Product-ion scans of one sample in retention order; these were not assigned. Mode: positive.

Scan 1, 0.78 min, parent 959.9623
167.9370  18, 342.9155  11, 405.9080  9, 423.9344  16, 470.0443  10, 573.9016  10, 617.8146  12, 656.1378  4, 678.9763  4, 714.9647  3, 778.1633  10, 789.9919  10, 801.1490  15, 807.0178  9, 831.6774  15, 884.1974  5, 957.9868  52, 959.9653  100

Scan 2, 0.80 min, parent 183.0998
97.9700  18, 105.0698  21, 141.9629  31, 159.9661  100, 177.9763  21, 183.0977  67

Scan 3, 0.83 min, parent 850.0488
236.9567  6, 248.9134  5, 255.9860  3, 256.9301  3, 320.9156  6, 359.9526  6, 451.9593  4, 471.9554  5, 523.9577  6, 548.9764  4, 552.9988  3, 563.9677  6, 583.9726  4, 675.9808  23, 694.0133  3, 808.0036  100, 809.0009  12, 850.0419  24

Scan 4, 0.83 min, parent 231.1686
105.0313  58, 118.0865  68, 160.9903  54, 197.1246  70, 217.1541  100

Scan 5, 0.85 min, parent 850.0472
238.9565  4, 245.9408  6, 319.9340  6, 320.9101  6, 337.9412  6, 368.9707  4, 391.9567  4, 411.9378  4, 429.9493  4, 451.9640  5, 543.9559  7, 596.3759  3, 635.9721  4, 675.9689  15, 807.9968  100, 808.9949  19, 810.0056  4, 850.0464  49

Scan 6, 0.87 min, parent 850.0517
228.9137  4, 292.9184  3, 299.9329  5, 317.9359  3, 319.9292  5, 320.9373  4, 359.9423  3, 451.9524  5, 543.9764  9, 563.9815  4, 564.9557  3, 655.9620  5, 655.9951  3, 675.9713  15, 808.0004  100, 809.0026  7, 809.9984  4, 850.0433  34

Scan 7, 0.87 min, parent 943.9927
237.0925  6, 248.9991  3, 292.0954  5, 329.1699  2, 397.1401  9, 406.0627  4, 478.8138  4, 554.0215  3, 686.2235  4, 803.0491  4, 902.0284  3, 943.9879  100

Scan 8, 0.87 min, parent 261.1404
87.0968  65, 120.0791  72, 132.0837  53, 132.1040  100, 192.9999  46, 197.1238  26, 201.0449  55, 212.1092  52, 227.1690  65, 231.9871  65, 233.0496  31, 237.9377  49, 242.1537  48, 243.1332  96, 245.2296  50

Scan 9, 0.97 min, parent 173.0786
132.0052  11, 153.9413  9, 173.0802  100

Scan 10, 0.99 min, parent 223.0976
113.9749  100, 120.0810  79, 159.9647  45, 177.0562  99, 177.0994  53, 198.9500  55

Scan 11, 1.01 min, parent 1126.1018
96.0034  3, 172.0374  4, 188.0677  31, 189.0707  6, 205.0962  100, 206.0937  18, 321.9232  3, 453.9479  3, 469.1400  4, 472.9528  3, 497.2446  4, 586.9612  3, 605.0471  5, 626.4956  3, 677.9716  8, 790.0276  5, 922.0131  37, 923.0137  6

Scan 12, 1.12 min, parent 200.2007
93.0710  10, 95.0457  8, 99.0431  13, 153.0825  11, 181.0870  7, 182.0750  8, 183.1007  10, 185.1182  6, 200.2025  100

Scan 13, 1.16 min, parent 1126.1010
187.9993  4, 188.0706  69, 189.0798  8, 203.0534  3, 205.0980  100, 206.1004  19, 208.1279  3, 209.0818  4, 247.1303  3, 268.1255  3, 321.9258  3, 597.9314  3, 605.1456  3, 677.9754  3, 790.0123  4, 921.9424  3, 922.0142  28, 923.0145  9

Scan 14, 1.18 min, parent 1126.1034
144.0800  3, 159.0959  3, 188.0705  52, 189.0744  22, 204.0548  4, 205.0970  100, 206.0956  23, 207.0620  5, 209.0745  4, 423.5159  4, 516.1256  3, 523.9696  4, 789.9940  3, 807.9925  3, 922.0104  27, 923.0071  5, 924.0114  3, 1007.0022  3

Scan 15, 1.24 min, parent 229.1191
118.0785  14, 151.0761  14, 155.1117  13, 163.9627  9, 168.0754  10, 169.0521  20, 169.1178  21, 182.1282  16, 183.1177  51, 184.1090  10, 213.1465  21, 229.1153  100

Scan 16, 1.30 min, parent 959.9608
205.0901  30, 249.0568  28, 303.1227  17, 413.9550  17, 419.0867  22, 433.0344  19, 475.0976  22, 564.0083  21, 599.0312  16, 657.9812  16, 713.9666  30, 726.9183  18, 800.0856  22, 829.5726  18, 916.9269  17, 957.9495  30, 958.0099  19, 959.9730  100

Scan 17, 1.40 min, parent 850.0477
182.9739  5, 212.9168  4, 215.9685  6, 235.9792  4, 245.9412  4, 248.9162  5, 258.9607  5, 312.1803  5, 324.9410  4, 329.9981  5, 431.9536  5, 460.9879  4, 543.9564  6, 563.9579  4, 675.9904  20, 808.0015  100, 808.9947  9, 850.0362  52

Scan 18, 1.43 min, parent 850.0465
164.9601  5, 229.9047  4, 245.9299  6, 316.8358  5, 329.1968  5, 339.9374  5, 431.9500  5, 450.9518  5, 513.6187  6, 523.9652  8, 563.9814  8, 655.9509  4, 655.9875  6, 675.9731  19, 808.0001  100, 809.0056  24, 810.0023  7, 850.0464  40

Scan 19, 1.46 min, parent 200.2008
95.0481  80, 176.0110  89, 183.0983  100, 188.9104  24, 190.0223  62

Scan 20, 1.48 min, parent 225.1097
159.9698  36, 171.1426  22, 177.9801  16, 185.1017  18, 207.9936  20, 208.1066  16, 209.1852  29, 225.1064  100

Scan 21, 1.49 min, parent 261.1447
86.0946  15, 119.0813  31, 132.1035  100, 187.0290  16, 198.1094  24, 215.0502  19, 215.0884  17, 233.0274  19, 244.1150  36

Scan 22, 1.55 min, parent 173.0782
111.0806  13, 113.0219  24, 150.0253  5, 173.0765  100

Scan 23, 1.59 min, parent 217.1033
85.1030  58, 107.0859  55, 120.9735  48, 125.0576  38, 159.2003  23, 163.1108  63, 181.0937  100, 189.0876  63, 199.0952  95, 201.1027  30

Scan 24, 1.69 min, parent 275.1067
99.9884  12, 107.0628  5, 149.1387  27, 233.1161  13, 252.9173  11, 253.2406  9, 256.0912  11, 257.2516  16, 275.1089  100

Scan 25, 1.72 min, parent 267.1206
123.0838  74, 185.1511  70, 199.1709  83, 203.1034  64, 207.0669  88, 224.1210  94, 227.2059  53, 243.0655  100, 249.0344  42, 249.1491  51, 251.1987  67

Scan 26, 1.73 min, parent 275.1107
112.0778  9, 151.0897  15, 159.0920  10, 161.9725  9, 162.0381  11, 187.0840  10, 187.1107  7, 235.0878  9, 257.1407  13, 257.2534  12, 259.0510  7, 275.1099  100

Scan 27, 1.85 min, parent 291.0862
123.0455  23, 130.1228  14, 139.0388  100, 140.0430  14, 141.0980  12, 147.0429  13, 165.0515  35, 166.0576  13, 170.0781  13, 176.0525  15, 188.0707  18, 207.0681  23, 226.1160  12, 233.0579  12, 245.0310  13, 273.2355  11, 289.1760  11, 291.0892  84

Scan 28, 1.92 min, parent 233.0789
93.0677  22, 109.0641  6, 196.1022  15, 214.0885  10, 215.1217  24, 233.0816  100

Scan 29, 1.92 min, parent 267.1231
85.1029  12, 95.0485  12, 161.1311  6, 165.0731  4, 187.1440  12, 206.0905  8, 239.0442  10, 249.1501  8, 251.2371  16, 265.1559  17, 267.1241  100

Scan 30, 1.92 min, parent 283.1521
97.0998  37, 121.1039  19, 135.1159  17, 187.1123  18, 199.1633  17, 209.1858  17, 217.0495  20, 224.1021  21, 235.1446  18, 243.2341  39, 245.1506  24, 247.2425  29, 249.1615  18, 261.2549  20, 265.2221  26, 265.2742  22, 281.1422  17, 283.1489  100

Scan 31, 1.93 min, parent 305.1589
85.1015  31, 107.0721  31, 122.0516  24, 137.0567  100, 138.0636  35, 163.1499  32, 181.0471  24, 188.0714  23, 189.0948  19, 191.0637  27, 246.1447  26, 251.1234  24, 258.1367  23, 258.2570  35, 271.0975  15, 303.0833  54, 303.1505  16

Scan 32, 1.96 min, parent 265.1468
120.0804  35, 183.0954  15, 185.0909  12, 196.9786  31, 207.0967  18, 245.1092  22, 247.1083  13, 249.1214  18, 255.1455  14, 262.0688  15, 265.1506  100

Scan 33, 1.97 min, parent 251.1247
83.0880  8, 86.0947  8, 97.0370  12, 121.0621  9, 123.0838  8, 139.0390  11, 217.1904  7, 241.1462  7, 251.1247  100

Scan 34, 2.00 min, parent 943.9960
175.0983  6, 176.0997  12, 193.0797  10, 291.0947  10, 336.1642  8, 369.1075  5, 413.2097  9, 479.1036  8, 501.1463  16, 559.9625  5, 593.1999  6, 635.0595  7, 654.2403  5, 659.1166  9, 676.1571  6, 687.2610  8, 689.2798  5, 944.0009  100

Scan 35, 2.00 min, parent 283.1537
95.0837  62, 134.0865  70, 139.0802  70, 139.1084  100, 173.0806  94, 177.1116  78, 201.1682  64, 225.1078  47, 235.2114  89, 239.1277  75, 243.2338  59, 247.2305  50, 253.0790  64, 257.2529  60, 261.0901  48, 267.1288  97, 281.0961  61, 281.1925  62

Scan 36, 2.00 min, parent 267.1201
186.0307  8, 207.0713  13, 209.1116  20, 216.0711  9, 220.1374  11, 233.2356  24, 236.1346  19, 243.0648  11, 249.1044  11, 249.1471  21, 250.2247  9, 265.1442  10, 267.1239  100

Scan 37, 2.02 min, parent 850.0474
243.9474  4, 245.0600  4, 246.9139  5, 318.9147  4, 319.9406  4, 320.9209  5, 428.1168  4, 431.9569  6, 451.9576  4, 495.9604  6, 523.9466  5, 543.9930  5, 563.9704  5, 655.9791  5, 675.9751  14, 807.9995  100, 809.0152  13, 850.0466  48

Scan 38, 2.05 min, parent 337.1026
163.0388  84, 175.1451  85, 190.0869  66, 195.1006  64, 233.1619  44, 273.1337  90, 281.1364  46, 312.9684  42, 317.2024  45, 331.2157  100, 331.3689  75, 332.2237  55, 333.1761  20, 335.1550  45

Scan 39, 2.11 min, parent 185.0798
125.0654  7, 153.0558  12, 159.9595  6, 167.0317  5, 170.0581  19, 185.0837  100

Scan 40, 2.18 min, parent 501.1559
133.0841  7, 138.0623  6, 145.0630  8, 181.0425  5, 185.0830  8, 187.1099  5, 206.0529  5, 207.0653  8, 214.1410  7, 227.1262  6, 241.0885  6, 247.2049  5, 251.1311  5, 263.0926  5, 269.1460  5, 317.0869  13, 458.0170  5, 501.1618  100

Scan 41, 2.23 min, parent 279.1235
79.0240  21, 85.0984  30, 141.0917  23, 142.0780  23, 153.0568  17, 185.0829  43, 191.0833  17, 195.0705  41, 207.1189  39, 233.0702  22, 234.1427  22, 235.1607  23, 240.1269  36, 247.0025  26, 263.1479  33, 268.0730  26, 269.0228  24, 279.1211  100

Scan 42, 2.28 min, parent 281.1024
125.0655  29, 127.0642  17, 155.1129  22, 158.9934  22, 184.0718  18, 185.0804  21, 193.0461  26, 197.0887  19, 204.0770  17, 208.0636  17, 209.0889  28, 214.0499  27, 235.1051  33, 247.2335  16, 263.0954  45, 263.1310  18, 268.0697  20, 281.1013  100

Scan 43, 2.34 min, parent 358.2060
103.0357  27, 137.0866  11, 159.0778  10, 163.0744  13, 171.0654  13, 175.0934  12, 200.1351  13, 200.9916  19, 202.0922  14, 242.1362  12, 243.1490  13, 251.1347  13, 267.0676  11, 281.1812  11, 311.0614  12, 341.1772  100, 342.1873  20, 358.2023  52

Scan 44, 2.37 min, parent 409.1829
120.0954  8, 199.0540  8, 213.1090  4, 229.1068  5, 230.1325  7, 245.1024  6, 250.0714  5, 281.1393  2, 285.1653  4, 310.0796  7, 319.1474  6, 324.0818  6, 335.1960  7, 342.1905  3, 369.1300  12, 398.1228  8, 407.1827  43, 409.1874  100

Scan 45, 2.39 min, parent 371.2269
89.0483  14, 89.0612  15, 133.0858  65, 134.0900  20, 177.1151  19, 199.0964  13, 201.1273  11, 209.1556  12, 254.1420  12, 283.1765  25, 304.1430  13, 315.0616  13, 327.2078  21, 328.2048  16, 336.1435  14, 369.1155  13, 369.2335  17, 371.2320  100

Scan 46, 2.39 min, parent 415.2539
121.0363  20, 123.0479  26, 133.0842  20, 177.1129  16, 187.0940  16, 203.1076  13, 217.1248  20, 219.0979  16, 233.0869  24, 234.1276  23, 242.1546  19, 245.1400  18, 253.0990  18, 262.0622  14, 353.1932  19, 381.1969  26, 386.1234  20, 415.2489  100

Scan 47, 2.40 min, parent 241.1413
87.0632  28, 93.0657  17, 109.0687  22, 110.0703  18, 132.1006  32, 144.0988  25, 165.0871  18, 173.1403  17, 181.0964  19, 183.1091  28, 197.1270  14, 205.1919  14, 207.1426  20, 220.1318  24, 221.0485  12, 224.2072  20, 225.1518  20, 241.1397  100

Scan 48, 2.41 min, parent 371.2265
89.0516  13, 109.1021  13, 121.0344  10, 133.0830  50, 177.1103  37, 178.1094  23, 179.0629  12, 217.0268  12, 225.0528  18, 235.1528  13, 243.0739  10, 250.1620  15, 277.1177  11, 291.1201  10, 327.1992  10, 356.1345  12, 363.0328  11, 371.2308  100

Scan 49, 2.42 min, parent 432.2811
89.0570  8, 133.0869  13, 151.1132  10, 177.1132  7, 209.1151  8, 221.1434  8, 229.1187  7, 234.1130  7, 245.1289  9, 265.1732  7, 279.1169  7, 283.0706  6, 303.0833  14, 332.1912  7, 366.1309  9, 415.2521  100, 416.2481  19, 432.2752  76

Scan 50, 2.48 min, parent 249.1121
101.0241  10, 115.0381  9, 129.1008  8, 149.0947  7, 158.0715  9, 159.0755  7, 167.1129  10, 170.1293  7, 175.0800  9, 189.0934  9, 191.0680  8, 203.0606  8, 204.0771  9, 231.1047  6, 237.0287  11, 238.0352  7, 241.0753  8, 249.1126  100

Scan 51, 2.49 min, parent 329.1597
107.0493  100, 149.0943  26, 167.0749  21, 173.0565  23, 178.0548  17, 185.0980  26, 199.1424  25, 207.1003  23, 213.1612  20, 215.0715  32, 215.1052  35, 257.1201  29, 264.2376  19, 269.1262  18, 288.6929  18, 327.0922  41, 327.1803  20, 329.1620  41

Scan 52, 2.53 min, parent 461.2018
107.0462  18, 115.0350  24, 133.0512  44, 149.0599  28, 173.0982  34, 191.1053  51, 203.0675  30, 209.1165  100, 217.1198  16, 221.0768  15, 233.0783  15, 233.1161  14, 245.1155  28, 246.1195  22, 257.1154  22, 263.1262  78, 265.1396  21, 459.2740  65

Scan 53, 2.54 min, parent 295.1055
87.1008  26, 102.0656  25, 115.0383  43, 115.0743  25, 133.0520  100, 145.0493  24, 162.0700  26, 163.0392  26, 203.0933  28, 215.0627  24, 217.0686  29, 222.0929  28, 251.2395  25, 259.0804  46, 275.0145  27, 277.1208  38, 293.1267  25, 293.1490  31

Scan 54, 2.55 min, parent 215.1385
95.0476  10, 109.0989  9, 154.1274  37, 155.1106  12, 155.1280  7, 169.0994  11, 171.0790  11, 172.1347  36, 173.1432  15, 181.0821  10, 197.1282  20, 215.1361  100

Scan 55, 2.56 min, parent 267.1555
120.0812  4, 159.0827  3, 169.0852  4, 174.0635  3, 191.0995  4, 203.0707  3, 204.0824  4, 205.0945  4, 219.0116  3, 219.2111  5, 221.1130  3, 231.1049  8, 232.1388  3, 249.1122  77, 250.1189  12, 250.1532  2, 251.1467  3, 267.1568  100

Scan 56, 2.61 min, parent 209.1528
83.0473  29, 99.0363  18, 109.1026  71, 113.0929  7, 115.0753  20, 122.1034  37, 127.0751  100, 131.0706  29, 141.0502  24, 143.9998  34, 149.0562  42, 162.0917  35, 166.0820  30, 167.1034  46, 172.0683  23, 173.1276  32, 175.1025  26, 191.1405  32

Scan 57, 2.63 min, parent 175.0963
91.0526  6, 111.0754  8, 157.0871  21, 158.0866  14, 175.0935  100

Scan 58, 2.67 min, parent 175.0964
83.0853  15, 157.0863  33, 159.1427  3, 175.0984  100

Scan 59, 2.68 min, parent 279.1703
86.0957  100, 99.0439  51, 101.0650  37, 120.0827  36, 131.0706  68, 133.0695  40, 135.0423  51, 173.1008  43, 178.9858  48, 207.1307  33, 223.0819  32, 226.0878  32, 233.0776  39, 237.0903  29, 254.9443  35, 261.1259  46, 261.1522  53, 262.1340  34

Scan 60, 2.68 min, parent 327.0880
123.0405  12, 147.0454  14, 175.0372  100, 177.0477  10, 181.0532  14, 211.0710  26, 242.1110  16, 259.1436  10, 263.1311  10, 273.1853  10, 279.1874  10, 293.2144  26, 309.1112  29, 309.1963  11, 313.1157  13, 325.1630  26, 325.2680  13, 327.0920  91

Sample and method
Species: Homo sapiens
MS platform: maXis
Preparation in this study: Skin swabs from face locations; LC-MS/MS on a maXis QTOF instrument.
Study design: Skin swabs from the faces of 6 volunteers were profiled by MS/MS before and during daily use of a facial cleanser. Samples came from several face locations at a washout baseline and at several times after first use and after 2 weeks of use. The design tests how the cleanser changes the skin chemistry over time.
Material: facial skin swab
Treatment: Colgate facial cleanser
Time: day 1, 24 hours after first use
Dataset: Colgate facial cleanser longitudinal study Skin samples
